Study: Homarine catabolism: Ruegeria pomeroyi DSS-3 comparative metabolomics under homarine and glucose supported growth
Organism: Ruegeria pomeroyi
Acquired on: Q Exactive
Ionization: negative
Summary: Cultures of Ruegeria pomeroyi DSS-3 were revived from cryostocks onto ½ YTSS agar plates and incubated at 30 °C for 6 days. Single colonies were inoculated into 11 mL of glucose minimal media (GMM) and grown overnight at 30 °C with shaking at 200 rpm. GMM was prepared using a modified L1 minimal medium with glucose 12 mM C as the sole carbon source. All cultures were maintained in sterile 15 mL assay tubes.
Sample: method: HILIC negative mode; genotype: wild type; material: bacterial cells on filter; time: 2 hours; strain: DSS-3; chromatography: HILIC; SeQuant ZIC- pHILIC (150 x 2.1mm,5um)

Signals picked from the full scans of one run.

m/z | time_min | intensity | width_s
151.0504 | 18.02 | 3.9e4 | 5
135.0665 | 18.02 | 3.5e4 | 4
76.9867 | 18.05 | 4.8e4 | 12
226.8358 | 18.05 | 4.6e4 | 49
107.0369 | 18.05 | 3.8e4 | 26
137.0457 | 18.05 | 3.5e4 | 6
115.0501 | 18.05 | 3.4e4 | 7
210.0780 | 18.06 | 3.4e4 | 14
139.9744 | 18.06 | 3.3e4 | 7
61.0099 | 18.08 | 3.7e4 | 10
148.1121 | 18.08 | 3.4e4 | 7
80.0105 | 18.13 | 6.4e4 | 15
159.0302 | 18.13 | 3.6e4 | 7
92.0322 | 18.14 | 3.5e4 | 19
136.9485 | 18.14 | 3.4e4 | 7
329.0302 | 18.14 | 3.3e4 | 12
165.0185 | 18.16 | 3.7e4 | 14
216.0885 | 18.19 | 6.6e4 | 43
146.0543 | 18.19 | 3.9e4 | 11
165.0405 | 18.19 | 3.7e4 | 23
85.0394 | 18.19 | 3.5e4 | 36
158.0351 | 18.24 | 4.0e4 | 13
147.0189 | 18.24 | 3.3e4 | 12
154.9463 | 18.27 | 1.2e5 | 35
98.9655 | 18.27 | 5.6e4 | 22
110.0235 | 18.29 | 4.9e4 | 42
61.0358 | 18.30 | 9.9e4 | 23
235.1209 | 18.30 | 5.3e4 | 26
160.0620 | 18.30 | 5.3e4 | 13
160.0507 | 18.32 | 7.9e4 | 31
174.0775 | 18.32 | 5.0e4 | 10
185.0823 | 18.32 | 4.7e4 | 55
210.0780 | 18.32 | 4.5e4 | 20
179.0566 | 18.32 | 4.4e4 | 34
203.0932 | 18.32 | 4.2e4 | 36
200.0936 | 18.32 | 3.9e4 | 16
61.0367 | 18.32 | 3.8e4 | 13
151.0615 | 18.32 | 3.6e4 | 32
177.0409 | 18.32 | 3.4e4 | 9
90.0085 | 18.33 | 1.2e5 | 25
156.0557 | 18.33 | 3.7e4 | 43
61.0010 | 18.35 | 1.9e5 | 14
204.0886 | 18.35 | 5.3e4 | 22
132.0192 | 18.35 | 5.1e4 | 27
225.0890 | 18.35 | 5.1e4 | 30
158.0463 | 18.35 | 5.1e4 | 18
191.0567 | 18.35 | 5.1e4 | 32
142.0400 | 18.35 | 4.6e4 | 34
188.0570 | 18.35 | 4.3e4 | 42
95.0601 | 18.35 | 3.7e4 | 12
176.0820 | 18.35 | 3.5e4 | 10
256.8902 | 18.38 | 3.6e4 | 7
205.0725 | 18.40 | 5.3e4 | 36
228.0886 | 18.40 | 5.3e4 | 17
66.0084 | 18.41 | 2.3e5 | 8
115.0137 | 18.41 | 3.9e4 | 18
228.0694 | 18.41 | 3.9e4 | 24
196.0621 | 18.41 | 3.5e4 | 17
137.0457 | 18.41 | 3.3e4 | 12
84.0271 | 18.46 | 3.9e4 | 26
126.0297 | 18.46 | 3.6e4 | 40
228.9315 | 18.46 | 3.4e4 | 26
162.0776 | 18.49 | 3.6e4 | 25
204.0885 | 18.54 | 3.6e4 | 10
61.0163 | 18.57 | 1.1e5 | 7
94.0034 | 18.57 | 5.2e4 | 13
193.0723 | 18.57 | 5.2e4 | 27
135.0665 | 18.57 | 3.8e4 | 10
105.9347 | 18.60 | 4.3e4 | 11
191.0931 | 18.62 | 3.5e4 | 5
61.0086 | 18.64 | 4.5e4 | 27
61.0263 | 18.64 | 4.1e4 | 44
100.9449 | 18.64 | 3.3e4 | 19
61.0270 | 18.65 | 4.4e4 | 6
61.0169 | 18.67 | 1.2e5 | 5
123.9009 | 18.67 | 3.7e4 | 26
61.0022 | 18.70 | 1.3e5 | 9
82.9596 | 18.70 | 4.1e4 | 15
96.9588 | 18.72 | 3.2e5 | 21
220.9357 | 18.72 | 5.7e4 | 61
228.0885 | 18.78 | 4.2e4 | 19
66.0085 | 18.80 | 1.4e5 | 6
235.1211 | 18.80 | 3.9e4 | 14
226.8355 | 18.81 | 5.3e4 | 20
116.9583 | 18.81 | 3.6e4 | 21
98.0347 | 18.83 | 5.5e4 | 14
126.0297 | 18.83 | 3.5e4 | 12
228.0694 | 18.83 | 3.3e4 | 11
276.9316 | 18.84 | 4.0e4 | 56
115.0024 | 18.86 | 4.2e4 | 41
336.8985 | 18.88 | 4.9e4 | 44
74.9925 | 18.92 | 3.5e5 | 30
85.0394 | 18.92 | 5.3e4 | 11
135.0301 | 18.92 | 4.8e4 | 11
137.0458 | 18.92 | 4.2e4 | 21
146.0543 | 18.92 | 3.8e4 | 19
94.0397 | 18.92 | 3.3e4 | 7
176.0458 | 18.92 | 3.3e4 | 18
103.0388 | 18.94 | 3.9e4 | 25
95.0602 | 18.95 | 3.3e4 | 6
122.0348 | 18.99 | 2.7e5 | 14
66.0085 | 18.99 | 2.5e5 | 7
88.0027 | 18.99 | 1.9e5 | 158
76.9867 | 18.99 | 7.4e4 | 18
132.0192 | 18.99 | 4.9e4 | 10
104.0241 | 18.99 | 4.8e4 | 28
151.0615 | 18.99 | 4.5e4 | 10
177.0410 | 18.99 | 4.1e4 | 15
174.0777 | 18.99 | 4.0e4 | 16
179.0567 | 18.99 | 3.7e4 | 9
172.9760 | 18.99 | 3.4e4 | 10
157.0111 | 19.05 | 4.5e4 | 96
61.0270 | 19.05 | 4.4e4 | 11
134.9596 | 19.05 | 4.0e4 | 18
204.0885 | 19.05 | 3.9e4 | 42
96.9588 | 19.10 | 2.7e5 | 5
298.9134 | 19.11 | 5.5e4 | 10
183.0668 | 19.13 | 4.8e4 | 10
61.0262 | 19.13 | 4.7e4 | 23
124.0505 | 19.18 | 2.1e5 | 9
94.0034 | 19.18 | 7.8e4 | 8
141.0294 | 19.18 | 4.4e4 | 12
151.0615 | 19.18 | 4.1e4 | 11
115.0137 | 19.18 | 4.1e4 | 26
112.0028 | 19.18 | 3.7e4 | 15
199.0618 | 19.18 | 3.4e4 | 7
156.0557 | 19.18 | 3.3e4 | 9
66.0085 | 19.19 | 2.4e5 | 5
107.0238 | 19.19 | 2.1e5 | 64
90.0085 | 19.19 | 1.0e5 | 9
71.0125 | 19.19 | 3.5e4 | 11
110.0235 | 19.24 | 4.6e4 | 22
158.0463 | 19.24 | 3.7e4 | 11
200.0936 | 19.24 | 3.7e4 | 16
61.0162 | 19.26 | 6.9e4 | 8
107.0370 | 19.26 | 4.1e4 | 22
198.9536 | 19.27 | 1.2e5 | 134
320.8956 | 19.27 | 3.7e4 | 64
61.0085 | 19.31 | 8.0e4 | 12
165.0405 | 19.35 | 3.9e4 | 13
183.0669 | 19.35 | 3.8e4 | 7
74.9925 | 19.40 | 3.5e5 | 9
98.9655 | 19.40 | 3.7e4 | 8
138.9865 | 19.42 | 3.7e4 | 40
235.1209 | 19.42 | 3.6e4 | 8
164.9830 | 19.42 | 3.4e4 | 30
76.9687 | 19.43 | 2.5e5 | 11
226.8327 | 19.43 | 4.2e4 | 76
151.0615 | 19.43 | 4.2e4 | 22
137.0458 | 19.43 | 3.9e4 | 8
132.0191 | 19.45 | 3.3e4 | 21
61.0359 | 19.47 | 8.9e4 | 23
145.0972 | 19.47 | 6.8e4 | 19
61.0084 | 19.47 | 6.3e4 | 16
104.0241 | 19.47 | 4.7e4 | 19
61.0256 | 19.51 | 5.2e4 | 49
76.9687 | 19.53 | 2.6e5 | 25
110.0235 | 19.53 | 5.2e4 | 21
61.0166 | 19.54 | 9.6e4 | 9
160.0619 | 19.54 | 4.6e4 | 33
146.0543 | 19.54 | 3.8e4 | 35
196.0621 | 19.54 | 3.6e4 | 7
162.0776 | 19.56 | 5.4e4 | 14
85.0394 | 19.58 | 3.4e4 | 7
96.9588 | 19.59 | 3.0e5 | 174
61.0262 | 19.59 | 4.6e4 | 30
156.0558 | 19.59 | 3.6e4 | 18
135.0665 | 19.59 | 3.5e4 | 25
194.9392 | 19.59 | 3.4e4 | 11
230.1044 | 19.59 | 3.4e4 | 29
203.0568 | 19.59 | 3.3e4 | 6
197.9573 | 19.61 | 3.3e4 | 41
214.0812 | 19.64 | 8.5e4 | 12
200.0937 | 19.66 | 4.2e4 | 35
74.9925 | 19.67 | 3.4e5 | 7
137.0458 | 19.70 | 5.0e4 | 11
84.0271 | 19.70 | 4.0e4 | 23
158.0715 | 19.70 | 3.4e4 | 5
235.1210 | 19.70 | 3.4e4 | 10
61.0166 | 19.75 | 8.2e4 | 13
183.0669 | 19.77 | 3.7e4 | 12
237.1242 | 19.78 | 4.5e4 | 41
155.0582 | 19.78 | 3.2e4 | 23
171.1381 | 19.82 | 6.8e4 | 6
134.9597 | 19.82 | 3.8e4 | 18
85.0394 | 19.82 | 3.7e4 | 17
116.9584 | 19.82 | 3.6e4 | 33
98.9655 | 19.83 | 3.4e4 | 18
120.9711 | 19.85 | 3.3e4 | 15
151.0615 | 19.86 | 3.4e4 | 11
138.9866 | 19.91 | 4.1e4 | 7
74.9925 | 19.93 | 3.5e5 | 7
61.0167 | 19.93 | 1.5e5 | 7
336.8984 | 19.96 | 4.9e4 | 33
61.0267 | 19.96 | 4.0e4 | 14
137.0458 | 19.98 | 5.7e4 | 11
185.0823 | 19.98 | 4.6e4 | 19
180.0770 | 19.98 | 3.8e4 | 12
214.0803 | 19.99 | 9.0e4 | 79
156.9956 | 19.99 | 3.6e4 | 12
61.0168 | 20.02 | 9.5e4 | 5
61.0084 | 20.02 | 5.4e4 | 16
107.0370 | 20.02 | 4.6e4 | 21
82.9597 | 20.02 | 3.4e4 | 35
93.0081 | 20.05 | 1.4e5 | 11
113.0344 | 20.05 | 1.1e5 | 23
141.0294 | 20.05 | 5.1e4 | 14
115.0137 | 20.05 | 4.7e4 | 15
176.0821 | 20.05 | 4.2e4 | 36
172.9760 | 20.05 | 3.3e4 | 29
228.0695 | 20.05 | 3.3e4 | 25
122.0348 | 20.07 | 3.5e5 | 12
144.0556 | 20.07 | 1.1e5 | 20
90.0085 | 20.07 | 9.5e4 | 22
203.0933 | 20.07 | 5.3e4 | 29
147.0302 | 20.07 | 4.0e4 | 35
149.0346 | 20.07 | 3.3e4 | 21
188.0571 | 20.09 | 4.3e4 | 21
258.9210 | 20.10 | 7.9e4 | 52
61.0039 | 20.13 | 4.8e4 | 8
115.0057 | 20.13 | 3.4e4 | 6
66.0085 | 20.15 | 2.9e5 | 5
110.0347 | 20.15 | 2.3e5 | 58
140.0455 | 20.15 | 1.2e5 | 11
152.0455 | 20.15 | 1.1e5 | 28
94.0034 | 20.15 | 8.3e4 | 7
146.0543 | 20.15 | 6.0e4 | 33
135.0188 | 20.15 | 6.0e4 | 13
132.0192 | 20.15 | 5.1e4 | 13
104.0241 | 20.15 | 5.0e4 | 21
151.0615 | 20.15 | 4.9e4 | 12
158.0463 | 20.15 | 4.5e4 | 35
168.0405 | 20.15 | 4.3e4 | 18
97.0031 | 20.15 | 3.9e4 | 9
112.0029 | 20.15 | 3.8e4 | 13
217.0724 | 20.15 | 3.8e4 | 13
320.8957 | 20.15 | 3.2e4 | 26
228.0886 | 20.17 | 4.9e4 | 28
200.0572 | 20.17 | 3.8e4 | 11
107.0371 | 20.23 | 3.9e4 | 7
73.0156 | 20.23 | 3.6e4 | 12
172.9761 | 20.23 | 3.4e4 | 11
61.0018 | 20.26 | 9.3e4 | 14
61.0170 | 20.26 | 7.1e4 | 9
61.0087 | 20.32 | 6.3e4 | 27
61.0271 | 20.32 | 4.3e4 | 6
123.0552 | 20.34 | 2.2e5 | 83
137.0539 | 20.34 | 3.4e4 | 14
336.8985 | 20.36 | 3.3e4 | 10
61.0259 | 20.37 | 5.1e4 | 30
128.0090 | 20.37 | 3.7e4 | 23
177.0409 | 20.39 | 5.2e4 | 9
156.0557 | 20.39 | 5.0e4 | 30
243.1000 | 20.39 | 3.3e4 | 10
92.0322 | 20.43 | 4.0e4 | 50
71.0125 | 20.43 | 4.0e4 | 16
61.0161 | 20.45 | 5.6e4 | 8
173.9565 | 20.47 | 5.3e4 | 17
61.0365 | 20.47 | 4.8e4 | 9
162.0299 | 20.48 | 3.6e4 | 16
82.0479 | 20.48 | 3.2e4 | 12
164.0568 | 20.50 | 3.3e4 | 12
173.1036 | 20.51 | 2.5e5 | 32
205.0940 | 20.53 | 5.1e4 | 23
61.0268 | 20.53 | 3.9e4 | 11
76.0027 | 20.55 | 7.5e4 | 8
131.0815 | 20.55 | 5.9e4 | 30
73.0156 | 20.55 | 4.3e4 | 15
141.0658 | 20.55 | 3.9e4 | 13
165.0406 | 20.55 | 3.7e4 | 12
159.0302 | 20.55 | 3.6e4 | 8
227.2014 | 20.55 | 3.3e4 | 7
149.0346 | 20.55 | 3.3e4 | 12
203.0931 | 20.56 | 3.6e4 | 7
92.0322 | 20.58 | 5.2e4 | 32
61.0358 | 20.59 | 1.1e5 | 6
243.0998 | 20.59 | 4.4e4 | 18
153.0295 | 20.59 | 4.0e4 | 9
188.9387 | 20.61 | 3.7e4 | 23
156.9075 | 20.61 | 3.4e4 | 6
94.9918 | 20.62 | 1.8e5 | 91
138.0923 | 20.62 | 6.7e4 | 37
122.9664 | 20.62 | 6.0e4 | 71
320.8955 | 20.67 | 3.4e4 | 24
120.0555 | 20.70 | 3.2e5 | 35
176.0569 | 20.70 | 5.4e4 | 6
142.0400 | 20.70 | 4.2e4 | 12
226.0730 | 20.70 | 4.2e4 | 21
232.0836 | 20.70 | 3.7e4 | 20
185.0460 | 20.70 | 3.7e4 | 9
146.0237 | 20.70 | 3.3e4 | 5
61.0267 | 20.72 | 5.2e4 | 8
199.0618 | 20.72 | 4.6e4 | 18
177.0410 | 20.72 | 3.5e4 | 7
61.0362 | 20.73 | 7.8e4 | 10
226.8326 | 20.75 | 3.9e4 | 44
276.9315 | 20.76 | 3.9e4 | 17
131.0352 | 20.78 | 3.2e5 | 33
179.0566 | 20.78 | 7.7e4 | 13
210.0779 | 20.78 | 5.1e4 | 53
220.9358 | 20.78 | 4.1e4 | 10
207.0882 | 20.78 | 3.7e4 | 10
211.0730 | 20.78 | 3.7e4 | 6
97.0031 | 20.78 | 3.6e4 | 13
95.0601 | 20.78 | 3.4e4 | 8
150.0663 | 20.80 | 2.7e5 | 35
61.0081 | 20.80 | 5.4e4 | 22
230.1044 | 20.81 | 4.2e4 | 12
168.0406 | 20.81 | 3.6e4 | 28
99.0075 | 20.83 | 3.3e4 | 9
172.9760 | 20.86 | 5.6e4 | 25
82.9597 | 20.86 | 5.1e4 | 19
132.0192 | 20.86 | 5.1e4 | 26
182.0561 | 20.86 | 4.4e4 | 12
153.0295 | 20.86 | 4.4e4 | 10
149.0346 | 20.86 | 3.8e4 | 11
68.0241 | 20.88 | 6.4e4 | 13
162.0299 | 20.88 | 3.9e4 | 12
120.9711 | 20.88 | 3.5e4 | 4
210.0589 | 20.89 | 2.2e5 | 20
214.0801 | 20.89 | 1.4e5 | 26
76.0027 | 20.89 | 6.7e4 | 9
93.0193 | 20.89 | 6.1e4 | 11
157.0112 | 20.89 | 5.9e4 | 42
96.0190 | 20.89 | 5.2e4 | 14
103.0387 | 20.89 | 3.6e4 | 9
123.0300 | 20.89 | 3.6e4 | 21
215.0736 | 20.91 | 1.5e5 | 121
61.0083 | 20.91 | 7.4e4 | 21
280.9048 | 20.91 | 5.2e4 | 11
61.0262 | 20.92 | 6.9e4 | 14
99.0551 | 20.92 | 4.0e4 | 18
158.0714 | 20.92 | 3.4e4 | 7
115.0752 | 20.95 | 2.2e5 | 214
147.0189 | 20.95 | 5.2e4 | 14
96.9836 | 20.95 | 4.5e4 | 42
237.1242 | 20.95 | 4.0e4 | 6
262.9070 | 20.95 | 3.4e4 | 14
150.0299 | 20.97 | 1.0e5 | 4
107.0370 | 20.97 | 6.0e4 | 27
196.0622 | 20.97 | 5.1e4 | 18
158.0463 | 20.97 | 5.0e4 | 21
225.0889 | 20.97 | 4.8e4 | 18
174.0776 | 20.97 | 4.4e4 | 6
200.0571 | 20.97 | 4.2e4 | 18
144.9744 | 20.98 | 5.1e4 | 18
96.9762 | 21.00 | 1.6e5 | 129
71.0125 | 21.00 | 6.4e4 | 38
115.0056 | 21.00 | 4.0e4 | 65
120.9711 | 21.02 | 6.0e4 | 7
159.0302 | 21.02 | 4.1e4 | 6
73.0156 | 21.03 | 6.1e4 | 40
226.8340 | 21.03 | 5.8e4 | 15
162.0776 | 21.03 | 5.7e4 | 20
217.0725 | 21.03 | 4.9e4 | 7
244.0839 | 21.03 | 4.0e4 | 13
121.0508 | 21.05 | 3.3e5 | 29
202.0728 | 21.05 | 1.4e5 | 19
228.0694 | 21.05 | 6.3e4 | 21
85.0394 | 21.05 | 6.1e4 | 37
118.0079 | 21.05 | 3.3e4 | 7
76.9687 | 21.06 | 3.0e5 | 144
168.0771 | 21.06 | 3.7e4 | 33
111.0552 | 21.08 | 2.7e5 | 45
108.0191 | 21.08 | 2.7e5 | 10
111.0188 | 21.08 | 2.5e5 | 53
94.0034 | 21.08 | 1.3e5 | 31
115.0137 | 21.08 | 9.1e4 | 19
162.0300 | 21.08 | 7.0e4 | 12
137.0539 | 21.08 | 6.1e4 | 16
185.0462 | 21.08 | 6.0e4 | 14
168.0406 | 21.08 | 6.0e4 | 56
93.0192 | 21.08 | 5.7e4 | 8
156.0405 | 21.08 | 5.7e4 | 14
156.0557 | 21.08 | 5.5e4 | 38
123.8478 | 21.08 | 3.8e4 | 19
61.0007 | 21.09 | 3.2e5 | 54
283.6372 | 21.09 | 4.6e4 | 93
164.0650 | 21.09 | 3.3e4 | 14
61.0167 | 21.11 | 2.0e5 | 6
102.0548 | 21.11 | 8.2e4 | 84
61.0022 | 21.13 | 1.3e5 | 6
61.0359 | 21.13 | 1.1e5 | 32
141.0659 | 21.13 | 7.3e4 | 27
115.0501 | 21.13 | 5.7e4 | 32
182.0562 | 21.14 | 4.7e4 | 11
120.9711 | 21.14 | 3.8e4 | 7
115.0289 | 21.14 | 3.5e4 | 11
119.0239 | 21.16 | 1.9e5 | 18
190.0728 | 21.16 | 1.3e5 | 14
210.0780 | 21.16 | 8.5e4 | 18
174.0777 | 21.16 | 6.6e4 | 17
200.0936 | 21.16 | 6.6e4 | 48
196.0622 | 21.16 | 6.2e4 | 14
169.0511 | 21.16 | 5.8e4 | 24
226.0730 | 21.16 | 5.4e4 | 7
207.0881 | 21.16 | 4.2e4 | 21
176.0569 | 21.16 | 4.2e4 | 22
199.0618 | 21.17 | 5.6e4 | 24
243.0998 | 21.19 | 4.4e4 | 12
